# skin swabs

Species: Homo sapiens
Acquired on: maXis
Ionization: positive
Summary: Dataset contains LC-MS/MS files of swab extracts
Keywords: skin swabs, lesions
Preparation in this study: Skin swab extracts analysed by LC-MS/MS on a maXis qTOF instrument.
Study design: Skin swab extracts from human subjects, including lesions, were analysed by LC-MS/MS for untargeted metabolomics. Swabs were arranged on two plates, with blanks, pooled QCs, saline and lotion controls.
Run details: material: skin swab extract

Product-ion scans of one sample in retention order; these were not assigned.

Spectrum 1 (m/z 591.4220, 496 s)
87.0807 : 0.05
89.0573 : 0.05
125.0580 : 0.05
162.9042 : 0.07
177.1090 : 0.04
183.0874 : 0.05
196.1213 : 0.04
199.1156 : 0.06
214.1003 : 0.06
256.8210 : 0.05
313.1935 : 0.05
331.0852 : 0.04
355.0188 : 0.04
355.0788 : 0.07
356.0682 : 0.05
358.2107 : 0.04
371.0948 : 0.06
371.2504 : 0.04
374.2206 : 0.05
392.2827 : 0.08
415.2250 : 0.05
439.2612 : 0.05
439.7307 : 0.06
446.2804 : 0.06
466.2834 : 0.04
473.4051 : 0.06
485.6952 : 0.05
501.8964 : 0.04
505.3201 : 0.05
542.3497 : 0.04
569.3000 : 0.04
571.3201 : 0.05
584.9241 : 0.05
588.4614 : 0.11
589.4091 : 0.34
591.4212 : 1.00

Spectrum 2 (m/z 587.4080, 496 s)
83.0838 : 0.55
127.0619 : 0.46
133.0827 : 0.37
162.9069 : 0.51
177.1141 : 0.53
197.2266 : 0.41
206.1319 : 0.60
209.1295 : 0.45
217.1380 : 0.71
221.0152 : 0.35
254.1445 : 0.91
254.8218 : 0.35
255.2280 : 0.34
275.1565 : 0.60
293.2082 : 0.43
297.3470 : 0.34
320.1880 : 0.35
331.1837 : 0.49
336.7585 : 0.42
338.2384 : 0.60
364.2050 : 0.43
379.9229 : 0.44
385.3387 : 0.32
391.1964 : 0.61
421.2635 : 0.34
461.2711 : 0.80
462.2565 : 0.44
477.2633 : 0.40
478.3495 : 0.41
543.3885 : 0.35
571.3081 : 0.32
585.4468 : 1.00

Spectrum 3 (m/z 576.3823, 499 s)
106.0519 : 0.07
123.0755 : 0.05
127.1460 : 0.06
138.9097 : 0.07
140.9145 : 0.06
145.1237 : 0.08
163.0947 : 0.06
170.1959 : 0.07
258.9029 : 0.07
275.2422 : 0.07
334.1847 : 0.10
335.1367 : 0.05
347.2010 : 0.05
351.2621 : 0.05
377.2062 : 0.04
387.3434 : 0.05
389.2972 : 0.05
394.1422 : 0.05
409.2574 : 0.06
429.2769 : 0.07
557.4075 : 0.04
560.4383 : 0.05
568.3529 : 0.04
573.8812 : 0.14
574.4835 : 0.05
574.5455 : 0.06
576.3871 : 1.00

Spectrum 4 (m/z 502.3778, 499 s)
115.0783 : 0.12
115.1119 : 0.37
116.1151 : 0.08
117.0898 : 1.00
165.9282 : 0.08
173.1507 : 0.36
175.1333 : 0.28
176.1418 : 0.09
206.8690 : 0.07
233.0711 : 0.07
233.1751 : 0.24
247.1325 : 0.06
256.0121 : 0.03
298.0345 : 0.05
301.2788 : 0.05
349.2533 : 0.06
369.2213 : 0.08
385.6815 : 0.03
412.3882 : 0.09
422.3430 : 0.06
441.3486 : 0.06
443.0832 : 0.06
448.9727 : 0.03
461.3447 : 0.12
462.3360 : 0.04
467.1860 : 0.05
467.3460 : 0.07
476.4043 : 0.04
499.3885 : 0.10
500.3959 : 0.11
500.5123 : 0.06

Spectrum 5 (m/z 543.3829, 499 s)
89.0609 : 0.62
97.0984 : 0.76
102.0678 : 0.72
134.0843 : 0.52
160.9696 : 0.45
177.1100 : 1.00
217.0810 : 0.89
235.1573 : 0.66
239.1392 : 0.45
253.0034 : 0.53
254.1920 : 0.45
286.0747 : 0.57
294.3193 : 0.50
296.3371 : 0.55
297.3234 : 0.82
298.3409 : 0.46
303.1903 : 0.55
303.2513 : 0.57
358.7691 : 0.50
380.7794 : 0.84
471.3008 : 0.46
499.3599 : 0.60
527.3953 : 0.44
540.9007 : 0.93
541.4003 : 0.46

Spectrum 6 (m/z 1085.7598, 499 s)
101.0721 : 0.05
138.9070 : 0.04
178.1114 : 0.06
208.1360 : 0.04
228.1114 : 0.03
365.1668 : 0.03
373.1924 : 0.06
384.0102 : 0.04
410.9268 : 0.02
412.0028 : 0.03
431.0870 : 0.03
459.2816 : 0.03
483.2551 : 0.05
495.3452 : 0.03
554.8813 : 0.05
613.8632 : 0.03
643.5141 : 0.04
739.2429 : 0.05
753.0975 : 0.04
785.4182 : 0.03
823.5909 : 0.03
834.8124 : 0.04
921.0018 : 0.03
940.3765 : 0.04
996.6874 : 0.03
1025.7328 : 0.05
1026.7435 : 0.06
1027.8755 : 0.03
1031.5389 : 0.03
1041.7083 : 0.02
1069.4454 : 0.04
1081.7493 : 0.04
1081.8197 : 0.03
1082.7970 : 0.05
1083.7012 : 0.06
1085.7451 : 1.00

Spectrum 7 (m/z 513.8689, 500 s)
89.0596 : 0.14
99.0794 : 0.15
115.1106 : 1.00
116.1230 : 0.13
117.0886 : 0.53
118.0952 : 0.24
155.0939 : 0.16
158.1097 : 0.14
173.1529 : 0.90
175.1351 : 0.21
178.1105 : 0.16
185.1280 : 0.17
193.1467 : 0.12
211.1284 : 0.15
214.1544 : 0.19
215.1236 : 0.15
228.1201 : 0.20
231.1897 : 0.53
256.1689 : 0.13
276.0456 : 0.14
291.2399 : 0.13
291.2616 : 0.12
312.2165 : 0.12
347.2761 : 0.34
348.2020 : 0.13
349.2511 : 0.13
371.2378 : 0.21
387.2845 : 0.16
389.2699 : 0.14
429.2846 : 0.13
487.3241 : 0.20
510.5789 : 0.41
510.8469 : 0.43
511.1389 : 0.12
511.3547 : 0.24
511.8583 : 0.17

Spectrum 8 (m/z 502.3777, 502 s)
99.0827 : 0.11
100.0740 : 0.11
101.0946 : 0.11
101.1189 : 0.11
108.0822 : 0.10
115.1083 : 0.33
116.1159 : 0.21
117.0909 : 1.00
133.0902 : 0.15
134.0890 : 0.08
173.1557 : 0.34
174.1565 : 0.11
175.1272 : 0.12
231.1909 : 0.10
233.1708 : 0.18
274.2325 : 0.08
284.8892 : 0.07
289.1598 : 0.09
291.2118 : 0.14
326.8430 : 0.08
350.2597 : 0.08
377.2155 : 0.06
411.2048 : 0.10
435.3268 : 0.07
443.2938 : 0.11
458.3641 : 0.08
463.2519 : 0.08
483.3683 : 0.05
497.3819 : 0.08
499.3630 : 0.15
499.4206 : 0.06

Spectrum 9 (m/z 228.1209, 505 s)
123.0956 : 0.19
228.1206 : 1.00

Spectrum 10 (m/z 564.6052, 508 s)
97.1012 : 0.04
132.0755 : 0.04
171.0651 : 0.05
199.1698 : 0.03
228.1194 : 0.03
233.1561 : 0.05
256.1047 : 0.03
259.2258 : 0.04
281.2903 : 0.05
282.2780 : 0.63
283.2790 : 0.10
294.3212 : 0.04
298.3354 : 0.02
299.3100 : 0.10
299.3460 : 0.04
300.3127 : 0.03
300.3492 : 0.03
309.3194 : 0.08
310.3131 : 0.38
311.3113 : 0.17
312.3345 : 0.04
314.9765 : 0.03
327.3326 : 0.13
357.0773 : 0.02
362.0708 : 0.02
395.7649 : 0.02
427.1022 : 0.04
485.3840 : 0.11
496.3524 : 0.02
555.0097 : 0.04
564.6058 : 1.00

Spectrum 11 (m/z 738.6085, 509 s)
117.0877 : 0.11
145.1222 : 1.00
173.1169 : 0.13
240.2176 : 0.08
241.0015 : 0.09
249.2128 : 0.06
286.1721 : 0.08
289.2334 : 0.30
361.2962 : 0.09
362.2914 : 0.19
374.7351 : 0.08
412.2990 : 0.07
434.3583 : 0.08
449.7439 : 0.06
469.4206 : 0.06
505.4064 : 0.06
506.4193 : 0.05
536.9132 : 0.08
573.0472 : 0.08
574.0653 : 0.08
577.4569 : 0.07
578.4523 : 0.09
594.3663 : 0.08
619.3052 : 0.07
620.9075 : 0.06
649.4033 : 0.10
649.5295 : 0.15
702.3426 : 0.06
721.5900 : 0.24
722.5786 : 0.24
724.5829 : 0.08
734.5543 : 0.30
735.5162 : 0.21
735.5543 : 0.22
736.4990 : 0.15
736.5519 : 0.15

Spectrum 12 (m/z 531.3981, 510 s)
99.0837 : 0.15
101.0955 : 0.22
115.1103 : 0.59
117.0928 : 0.66
117.1244 : 0.15
118.0902 : 0.24
159.1359 : 0.27
170.1187 : 0.14
173.1191 : 0.10
173.1517 : 0.56
174.1522 : 0.26
175.1316 : 1.00
176.1345 : 0.10
187.0582 : 0.14
190.0397 : 0.11
203.1634 : 0.17
208.8889 : 0.13
224.8714 : 0.11
231.1488 : 0.14
231.1923 : 0.28
233.1711 : 0.70
234.1742 : 0.10
292.2122 : 0.09
295.1634 : 0.12
306.3076 : 0.12
309.2148 : 0.12
349.2645 : 0.09
350.2554 : 0.08
359.8047 : 0.09
361.7954 : 0.10
387.2268 : 0.11
471.2618 : 0.10
483.3720 : 0.11
516.3354 : 0.11
528.1759 : 0.10
529.5616 : 0.09

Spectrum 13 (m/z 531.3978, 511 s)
101.0954 : 0.29
103.0724 : 0.06
108.0828 : 0.06
115.0728 : 0.12
115.1099 : 0.81
117.0910 : 0.77
117.1208 : 0.06
156.1311 : 0.08
157.1198 : 0.11
158.1153 : 0.07
169.1924 : 0.07
173.1171 : 0.08
173.1540 : 0.44
174.1525 : 0.08
175.1319 : 1.00
175.1736 : 0.06
176.1351 : 0.22
195.1520 : 0.10
228.1107 : 0.06
233.1777 : 0.45
234.1702 : 0.06
236.1613 : 0.09
256.2481 : 0.08
286.9453 : 0.06
291.2122 : 0.12
309.2206 : 0.08
349.2584 : 0.10
349.2916 : 0.07
354.8025 : 0.06
362.3268 : 0.06
370.1982 : 0.07
407.3016 : 0.10
425.3095 : 0.10
490.3093 : 0.07
529.3766 : 0.07
531.3961 : 0.08

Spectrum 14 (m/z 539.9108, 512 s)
81.0317 : 0.30
89.0634 : 0.12
101.0969 : 0.26
115.1116 : 0.84
117.0907 : 0.25
117.1083 : 0.10
134.1154 : 0.10
142.1232 : 0.12
173.1509 : 1.00
174.1553 : 0.36
175.1346 : 0.12
185.1309 : 0.18
214.1551 : 0.20
228.1215 : 0.17
231.1922 : 0.33
232.2017 : 0.13
235.1658 : 0.10
251.1835 : 0.10
272.2002 : 0.14
282.2795 : 0.14
289.2361 : 0.20
307.2434 : 0.15
347.2788 : 0.24
355.0754 : 0.10
371.2345 : 0.10
374.7452 : 0.11
385.2533 : 0.12
388.2735 : 0.12
405.3299 : 0.15
445.3179 : 0.14
465.7317 : 0.10
487.3148 : 0.18
522.0284 : 0.10
536.6167 : 0.35
537.6165 : 0.35
537.9273 : 0.10

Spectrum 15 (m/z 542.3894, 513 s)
81.0308 : 0.33
101.0993 : 0.10
115.1125 : 1.00
117.0907 : 0.50
173.1511 : 1.00
174.1533 : 0.13
175.1284 : 0.18
184.8862 : 0.12
185.1363 : 0.11
214.1570 : 0.30
228.1190 : 0.09
231.1922 : 0.42
233.1701 : 0.31
243.1797 : 0.14
255.1580 : 0.13
289.2335 : 0.14
290.2479 : 0.13
301.7249 : 0.13
328.2147 : 0.10
330.7449 : 0.09
347.2808 : 0.30
347.3324 : 0.10
369.2655 : 0.23
371.2410 : 0.09
425.3203 : 0.09
427.3091 : 0.10
463.2273 : 0.10
487.3166 : 0.15

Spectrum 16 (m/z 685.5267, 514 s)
101.1002 : 0.07
115.0754 : 0.07
117.0796 : 0.06
121.0713 : 0.06
127.1471 : 0.32
135.0839 : 0.08
140.9154 : 0.09
157.1009 : 0.06
161.1196 : 0.06
163.1096 : 0.12
169.1228 : 0.12
175.1123 : 0.17
176.1173 : 0.08
177.1239 : 0.09
191.1306 : 0.07
193.1237 : 0.14
222.9041 : 0.07
233.2238 : 0.08
235.1695 : 0.10
251.1256 : 0.06
251.1730 : 0.08
261.2202 : 0.95
262.2230 : 0.35
291.2244 : 0.07
293.2208 : 0.07
309.2079 : 0.13
310.2054 : 0.07
319.2632 : 1.00
320.2689 : 0.18
367.2668 : 0.06
377.3014 : 0.18
435.3509 : 0.09
493.3850 : 0.12
641.4310 : 0.06
682.5463 : 0.07
685.5231 : 0.38

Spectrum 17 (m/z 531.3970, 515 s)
115.0741 : 0.39
115.1144 : 0.47
116.1169 : 0.27
117.0920 : 1.00
158.9604 : 0.19
173.1598 : 0.15
174.1636 : 0.18
175.1314 : 0.89
176.1445 : 0.18
195.0642 : 0.14
209.0520 : 0.21
228.1202 : 0.11
232.2015 : 0.12
233.1760 : 0.14
234.1781 : 0.32
250.2288 : 0.09
271.7692 : 0.11
272.1002 : 0.09
288.0404 : 0.09
291.2185 : 0.20
292.8869 : 0.15
296.3298 : 0.17
310.0316 : 0.11
326.7360 : 0.10
349.2496 : 0.35
352.9454 : 0.13
359.2191 : 0.14
389.2336 : 0.12
407.3000 : 0.16
450.3903 : 0.09
471.2244 : 0.19
473.3912 : 0.12
495.0155 : 0.11
509.7094 : 0.16
528.5517 : 0.12
529.4109 : 0.09

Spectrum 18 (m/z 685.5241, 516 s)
101.0595 : 0.18
115.0714 : 0.15
117.0898 : 0.19
127.1490 : 0.27
136.0796 : 0.10
151.0724 : 0.11
163.1089 : 0.24
164.1099 : 0.13
177.1301 : 0.16
203.1325 : 0.13
212.1481 : 0.10
215.1404 : 0.10
228.0778 : 0.11
228.1174 : 0.18
235.1620 : 0.10
258.8282 : 0.10
261.2187 : 1.00
262.2199 : 0.26
265.1205 : 0.11
269.0935 : 0.14
293.2906 : 0.12
303.2624 : 0.17
309.1976 : 0.14
313.1920 : 0.14
319.2610 : 0.73
320.2769 : 0.14
377.3007 : 0.19
407.3185 : 0.13
431.3069 : 0.10
493.3957 : 0.30
565.5820 : 0.12
584.3876 : 0.10
667.7911 : 0.14
683.4795 : 0.14
683.5342 : 0.22
685.5202 : 0.42

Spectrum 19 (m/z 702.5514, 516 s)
85.1020 : 0.32
100.1094 : 0.32
133.0709 : 0.37
145.0851 : 0.23
175.1351 : 0.27
177.1327 : 0.37
184.8926 : 0.29
196.2086 : 0.30
199.1717 : 0.26
208.0937 : 0.28
228.1152 : 0.27
229.1244 : 0.23
235.1734 : 0.19
247.2003 : 0.28
261.2191 : 0.48
261.2526 : 0.27
268.3004 : 0.24
319.2321 : 0.33
341.0138 : 0.23
351.2292 : 0.21
358.1981 : 0.25
360.2974 : 0.19
445.1170 : 0.27
445.3145 : 0.23
451.3138 : 0.30
467.4021 : 0.35
495.0719 : 0.24
536.3042 : 0.20
559.3616 : 0.29
685.5133 : 0.35
699.4653 : 0.73
699.9830 : 0.70
700.4818 : 1.00
700.5227 : 0.34
700.9963 : 0.29
702.5469 : 0.92

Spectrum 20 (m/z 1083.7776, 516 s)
88.0484 : 0.10
101.0690 : 0.08
228.1151 : 0.04
359.1745 : 0.05
361.7948 : 0.05
418.6625 : 0.03
425.2106 : 0.07
448.0822 : 0.05
461.2659 : 0.07
506.3368 : 0.04
570.7203 : 0.02
604.9777 : 0.05
647.2559 : 0.05
649.0698 : 0.03
662.7261 : 0.02
676.2501 : 0.05
680.0491 : 0.03
690.1154 : 0.03
722.4329 : 0.05
763.5165 : 0.08
799.0972 : 0.04
831.6257 : 0.03
851.0620 : 0.04
858.6627 : 0.09
896.6094 : 0.08
995.6547 : 0.07
1005.8417 : 0.05
1026.4871 : 0.03
1028.5857 : 0.09
1078.8461 : 0.05
1079.7686 : 0.02
1079.8311 : 0.03
1080.1976 : 0.02
1081.0582 : 0.02
1081.7188 : 0.09
1083.7672 : 1.00

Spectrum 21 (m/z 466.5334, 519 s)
76.0735 : 0.02
100.0920 : 0.01
194.1789 : 0.02
205.1421 : 0.01
215.2580 : 0.03
223.2084 : 0.01
228.1159 : 0.04
241.0128 : 0.01
258.9722 : 0.02
267.1342 : 0.01
270.3139 : 0.01
271.3223 : 0.01
297.0816 : 0.01
298.3517 : 0.03
302.8038 : 0.01
313.3073 : 0.01
331.9600 : 0.01
373.0877 : 0.01
404.3826 : 0.01
428.2854 : 0.01
429.3069 : 0.01
432.1000 : 0.01
464.2577 : 0.02
466.5314 : 1.00

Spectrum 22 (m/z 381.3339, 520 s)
176.1149 : 0.13
223.1983 : 0.09
233.2205 : 0.17
338.3417 : 0.14
381.3285 : 1.00

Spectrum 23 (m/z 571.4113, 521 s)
81.0310 : 0.60
97.1035 : 0.08
115.1102 : 0.53
116.1154 : 0.10
117.0914 : 0.47
133.0862 : 0.09
159.1352 : 0.13
173.1524 : 1.00
174.1544 : 0.22
175.1310 : 0.15
185.1425 : 0.09
197.1440 : 0.11
214.1528 : 0.50
231.1938 : 0.40
233.1747 : 0.18
243.1725 : 0.25
253.2907 : 0.09
272.1978 : 0.19
273.1972 : 0.08
289.2423 : 0.15
301.2199 : 0.11
330.2287 : 0.17
347.2787 : 0.27
348.2981 : 0.13
349.2582 : 0.11
369.2609 : 0.19
371.2404 : 0.12
387.2671 : 0.22
394.3386 : 0.09
405.3191 : 0.08
429.2972 : 0.10
487.3279 : 0.14
504.3606 : 0.10
545.4094 : 0.09
568.5627 : 0.08
569.4404 : 0.09

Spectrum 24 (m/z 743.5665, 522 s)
101.0862 : 0.09
117.0932 : 0.08
121.0662 : 0.09
147.0989 : 0.09
164.1132 : 0.10
175.1125 : 0.11
190.0468 : 0.09
193.1155 : 0.12
193.1495 : 0.08
228.1174 : 0.09
229.1245 : 0.09
233.1557 : 0.08
233.1800 : 0.11
251.1658 : 0.08
252.2183 : 0.08
261.2222 : 1.00
262.2233 : 0.49
275.1965 : 0.08
286.0759 : 0.08
301.2515 : 0.10
319.2606 : 0.49
320.2657 : 0.14
367.2525 : 0.18
373.2046 : 0.08
377.3057 : 0.11
377.3357 : 0.09
389.2371 : 0.10
435.3492 : 0.13
493.3925 : 0.09
559.4204 : 0.11
582.4056 : 0.10
583.3913 : 0.09
617.4166 : 0.08
629.5220 : 0.09
741.3081 : 0.14
743.5613 : 0.42

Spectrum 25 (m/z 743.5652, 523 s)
101.0940 : 0.04
117.0922 : 0.19
118.0949 : 0.04
128.1479 : 0.04
135.0802 : 0.06
175.1354 : 0.08
177.1176 : 0.05
189.1620 : 0.04
228.1183 : 0.09
240.2376 : 0.05
251.1619 : 0.10
261.2198 : 1.00
262.2250 : 0.24
263.2355 : 0.06
283.2639 : 0.04
291.1785 : 0.05
301.2533 : 0.07
302.2316 : 0.05
309.2080 : 0.19
314.9399 : 0.04
319.2631 : 0.29
320.2661 : 0.10
322.2202 : 0.04
334.9937 : 0.05
343.7783 : 0.04
359.2890 : 0.05
369.0381 : 0.04
378.3127 : 0.04
493.3818 : 0.12
494.4019 : 0.05
535.3585 : 0.04
583.4100 : 0.05
641.7087 : 0.05
661.4888 : 0.05
704.3323 : 0.05
743.5730 : 0.21

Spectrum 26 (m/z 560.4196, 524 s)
85.0648 : 0.09
99.0801 : 0.07
101.0968 : 0.20
108.0836 : 0.11
115.0760 : 0.13
115.1117 : 0.22
116.1130 : 0.09
117.0912 : 0.88
119.0983 : 0.08
159.1357 : 0.07
173.1498 : 0.46
174.1540 : 0.32
175.1317 : 1.00
176.1325 : 0.16
177.1418 : 0.12
228.1260 : 0.10
231.1985 : 0.08
232.2003 : 0.05
233.1697 : 0.51
233.1980 : 0.06
234.1763 : 0.07
235.1861 : 0.07
237.1136 : 0.06
243.0961 : 0.06
273.2026 : 0.05
283.8391 : 0.06
291.2141 : 0.17
292.2324 : 0.06
309.2276 : 0.09
366.3724 : 0.06
367.2697 : 0.07
426.3823 : 0.08
492.3934 : 0.07
556.4175 : 0.05
557.4352 : 0.14
557.5977 : 0.06

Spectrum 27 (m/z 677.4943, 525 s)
171.0799 : 0.06
197.0568 : 0.06
199.1013 : 0.03
210.1043 : 0.05
217.1463 : 0.06
225.1539 : 0.06
226.0227 : 0.03
226.1141 : 0.04
228.1096 : 0.05
255.1318 : 0.03
287.1499 : 0.03
291.1919 : 0.04
302.0040 : 0.02
315.1705 : 0.04
331.1700 : 0.03
373.9681 : 0.04
436.1758 : 0.04
441.2916 : 0.04
447.0595 : 0.03
450.4070 : 0.04
465.2324 : 0.03
487.3372 : 0.03
502.3258 : 0.04
509.2774 : 0.04
531.3869 : 0.03
563.0492 : 0.04
572.2402 : 0.02
592.3922 : 0.03
614.3097 : 0.02
643.3966 : 0.03
649.4632 : 0.04
661.4603 : 0.04
674.1056 : 0.03
675.3929 : 0.09
675.4705 : 0.07
677.4973 : 1.00

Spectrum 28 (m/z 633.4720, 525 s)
96.9199 : 0.04
131.1050 : 0.03
212.1293 : 0.03
215.1230 : 0.05
222.1381 : 0.04
226.1527 : 0.04
228.1239 : 0.12
240.2255 : 0.02
241.1203 : 0.03
243.1163 : 0.04
251.2614 : 0.03
258.2473 : 0.03
260.9963 : 0.03
273.1827 : 0.04
284.8138 : 0.03
287.8148 : 0.02
332.1874 : 0.02
376.9342 : 0.03
395.3592 : 0.03
407.1751 : 0.02
421.2274 : 0.02
508.3435 : 0.03
512.3802 : 0.03
516.3575 : 0.02
522.1618 : 0.02
522.3751 : 0.02
537.2131 : 0.03
540.3523 : 0.03
573.3307 : 0.04
576.9464 : 0.02
595.3652 : 0.03
600.3733 : 0.04
601.6866 : 0.04
613.6323 : 0.02
631.3430 : 0.03
633.4670 : 1.00

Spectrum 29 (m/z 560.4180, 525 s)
87.0369 : 0.10
115.0788 : 0.11
115.1118 : 0.25
116.0798 : 0.21
117.0908 : 1.00
156.1420 : 0.15
159.1377 : 0.12
173.1534 : 0.87
174.1508 : 0.04
175.1321 : 0.99
190.9033 : 0.06
191.1108 : 0.13
228.1269 : 0.10
233.1773 : 0.36
272.7989 : 0.04
275.2224 : 0.11
291.2124 : 0.22
298.1745 : 0.03
339.2180 : 0.10
345.0281 : 0.07
349.2646 : 0.13
367.2729 : 0.08
415.2460 : 0.08
436.1065 : 0.12
465.3438 : 0.06
466.3398 : 0.08
535.8031 : 0.04
558.2495 : 0.08
558.4099 : 0.04

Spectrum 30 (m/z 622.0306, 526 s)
85.1035 : 0.08
137.1324 : 0.07
163.0686 : 0.08
182.9748 : 0.08
183.1067 : 0.13
188.9069 : 0.06
198.8636 : 0.06
202.9906 : 0.08
228.1231 : 0.05
229.9201 : 0.16
268.9188 : 0.06
288.9946 : 0.05
290.9202 : 0.08
301.2226 : 0.07
311.9803 : 0.07
314.7809 : 0.05
315.1912 : 0.13
334.9309 : 0.07
340.3715 : 0.05
343.1741 : 0.05
351.9464 : 0.09
361.2254 : 0.07
365.0039 : 0.05
393.9743 : 0.14
436.2998 : 0.05
477.9838 : 0.08
498.0230 : 0.07
502.3180 : 0.10
539.9971 : 0.06
541.0242 : 0.07
558.0184 : 0.06
560.3794 : 0.06
582.9385 : 0.06
609.9087 : 0.06
620.4769 : 0.07
622.0281 : 1.00

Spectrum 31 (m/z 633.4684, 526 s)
193.9041 : 0.03
199.1816 : 0.06
210.1314 : 0.05
212.1589 : 0.05
213.1504 : 0.06
219.1597 : 0.03
220.1623 : 0.03
231.1594 : 0.02
243.1146 : 0.03
267.9348 : 0.04
272.2643 : 0.03
273.2143 : 0.02
283.2555 : 0.03
308.8843 : 0.03
312.1205 : 0.05
316.8871 : 0.03
360.1760 : 0.03
380.9672 : 0.03
383.1867 : 0.01
396.7299 : 0.02
400.7543 : 0.04
404.4391 : 0.02
419.2756 : 0.03
446.2113 : 0.02
477.2791 : 0.03
503.0483 : 0.01
507.3398 : 0.02
515.2759 : 0.03
547.3636 : 0.05
561.3607 : 0.03
575.4794 : 0.03
577.5068 : 0.01
595.5447 : 0.03
630.5120 : 0.04
631.4341 : 0.03
633.4675 : 1.00

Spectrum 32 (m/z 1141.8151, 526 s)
175.1101 : 0.04
230.8098 : 0.01
409.7783 : 0.04
485.3763 : 0.02
536.8710 : 0.02
567.1677 : 0.02
597.3748 : 0.03
717.5402 : 0.02
737.2692 : 0.01
865.0131 : 0.03
869.0073 : 0.02
929.2333 : 0.01
967.6588 : 0.03
971.6478 : 0.02
978.7496 : 0.01
983.6913 : 0.02
1019.8506 : 0.02
1065.7552 : 0.01
1087.0577 : 0.01
1096.2631 : 0.04
1127.2567 : 0.02
1135.5709 : 0.01
1137.8384 : 0.03
1139.9500 : 0.02
1141.8137 : 1.00

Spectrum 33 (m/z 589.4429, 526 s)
101.0625 : 0.07
117.0948 : 0.04
140.0949 : 0.03
173.1510 : 0.04
206.8940 : 0.04
228.1258 : 0.03
233.2128 : 0.04
235.0917 : 0.03
243.1199 : 0.02
289.1230 : 0.05
305.2251 : 0.04
342.8543 : 0.01
351.2116 : 0.04
357.2549 : 0.02
376.1949 : 0.04
377.3078 : 0.03
393.2107 : 0.03
409.3932 : 0.04
419.0872 : 0.03
419.9406 : 0.03
427.7719 : 0.03
433.2531 : 0.02
439.2873 : 0.01
550.3741 : 0.04
569.5527 : 0.05
574.3635 : 0.01
587.5476 : 0.26
587.5974 : 0.04
589.4442 : 1.00

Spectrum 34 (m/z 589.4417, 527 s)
85.1041 : 0.08
103.0733 : 0.08
110.0744 : 0.07
115.1114 : 0.08
152.0841 : 0.06
173.1528 : 0.07
175.1310 : 0.08
175.1573 : 0.06
228.1208 : 0.06
243.1088 : 0.01
247.1878 : 0.08
251.1544 : 0.05
258.2532 : 0.06
268.1697 : 0.01
287.8337 : 0.05
342.7929 : 0.07
385.3735 : 0.06
385.9995 : 0.06
391.2058 : 0.02
393.1979 : 0.04
406.3118 : 0.08
508.3979 : 0.03
534.5881 : 0.04
555.1434 : 0.05
572.4286 : 0.05
576.3693 : 0.04
587.0424 : 0.05
587.0931 : 0.02
587.2344 : 0.04
587.5421 : 0.24
589.4418 : 1.00

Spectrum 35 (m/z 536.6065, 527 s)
89.0562 : 0.04
98.9828 : 0.04
117.0491 : 0.03
206.1357 : 0.04
223.1515 : 0.05
226.0994 : 0.04
228.1213 : 0.12
239.2414 : 0.03
268.0344 : 0.04
281.2936 : 0.28
282.2758 : 0.65
283.2791 : 0.19
284.3367 : 0.06
291.8174 : 0.05
294.3248 : 0.04
298.3461 : 0.04
299.3168 : 0.08
300.3129 : 0.03
309.1566 : 0.03
312.3648 : 0.04
318.7866 : 0.04
333.1142 : 0.04
351.0364 : 0.03
357.3218 : 0.04
368.9610 : 0.03
381.8134 : 0.05
408.7800 : 0.04
409.2015 : 0.03
433.4293 : 0.03
451.7996 : 0.04
453.8268 : 0.04
503.2875 : 0.03
516.4761 : 0.03
533.5999 : 0.04
534.5925 : 0.46
536.6106 : 1.00

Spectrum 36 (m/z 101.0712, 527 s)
100.0756 : 0.06
101.0701 : 1.00

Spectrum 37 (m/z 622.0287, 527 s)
173.1777 : 0.04
173.9671 : 0.04
188.9577 : 0.04
199.9964 : 0.08
203.0918 : 0.04
227.9857 : 0.07
228.1190 : 0.12
229.1305 : 0.05
248.8572 : 0.05
253.1513 : 0.05
254.9246 : 0.04
255.1599 : 0.04
260.0678 : 0.07
262.8286 : 0.05
274.9307 : 0.04
286.1339 : 0.04
289.9443 : 0.05
292.9189 : 0.04
296.2727 : 0.06
310.3134 : 0.04
331.9484 : 0.05
351.9683 : 0.08
353.9587 : 0.06
356.9600 : 0.04
383.9797 : 0.05
413.9704 : 0.05
415.2486 : 0.05
435.9091 : 0.05
475.9962 : 0.04
540.0106 : 0.06
562.3746 : 0.05
565.6225 : 0.04
604.5966 : 0.04
619.4296 : 0.13
620.3990 : 0.05
622.0295 : 1.00

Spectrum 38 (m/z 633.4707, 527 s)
80.9486 : 0.05
117.0900 : 0.08
123.0477 : 0.04
129.0947 : 0.05
186.0894 : 0.04
222.0847 : 0.04
228.1181 : 0.07
258.2560 : 0.05
263.1812 : 0.05
271.9894 : 0.05
285.0152 : 0.06
297.2361 : 0.06
300.8159 : 0.05
308.2237 : 0.07
310.2110 : 0.06
310.3012 : 0.04
379.0268 : 0.05
392.8728 : 0.04
394.4139 : 0.04
427.1646 : 0.03
427.9990 : 0.07
465.3435 : 0.08
473.9849 : 0.09
476.2220 : 0.04
492.3772 : 0.03
547.3697 : 0.05
549.3456 : 0.03
549.4039 : 0.04
586.9919 : 0.05
605.3467 : 0.06
613.4752 : 0.03
615.4853 : 0.03
630.4592 : 0.04
630.5603 : 0.07
631.6230 : 0.04
633.4655 : 1.00

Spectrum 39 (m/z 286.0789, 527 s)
80.9473 : 0.43
176.0829 : 0.08
210.8773 : 0.19
228.1172 : 1.00
228.1461 : 0.26
243.8692 : 0.03
246.8788 : 0.24
284.3024 : 0.31

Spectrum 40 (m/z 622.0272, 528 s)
117.0891 : 0.09
143.0878 : 0.04
159.1048 : 0.07
181.0967 : 0.06
212.9179 : 0.05
220.0633 : 0.06
222.8646 : 0.07
223.9568 : 0.06
228.1189 : 0.12
237.1102 : 0.04
270.9201 : 0.07
293.2055 : 0.07
311.9417 : 0.07
321.2423 : 0.05
333.9523 : 0.05
349.9180 : 0.07
354.9583 : 0.04
361.2461 : 0.05
391.9766 : 0.04
393.9803 : 0.05
415.9682 : 0.09
417.9783 : 0.04
437.9966 : 0.09
441.2941 : 0.06
453.9508 : 0.06
475.3052 : 0.04
475.9852 : 0.06
491.3011 : 0.04
516.6603 : 0.04
540.0008 : 0.05
558.0208 : 0.04
559.2029 : 0.06
570.7864 : 0.04
619.4478 : 0.04
620.0820 : 0.10
622.0284 : 1.00
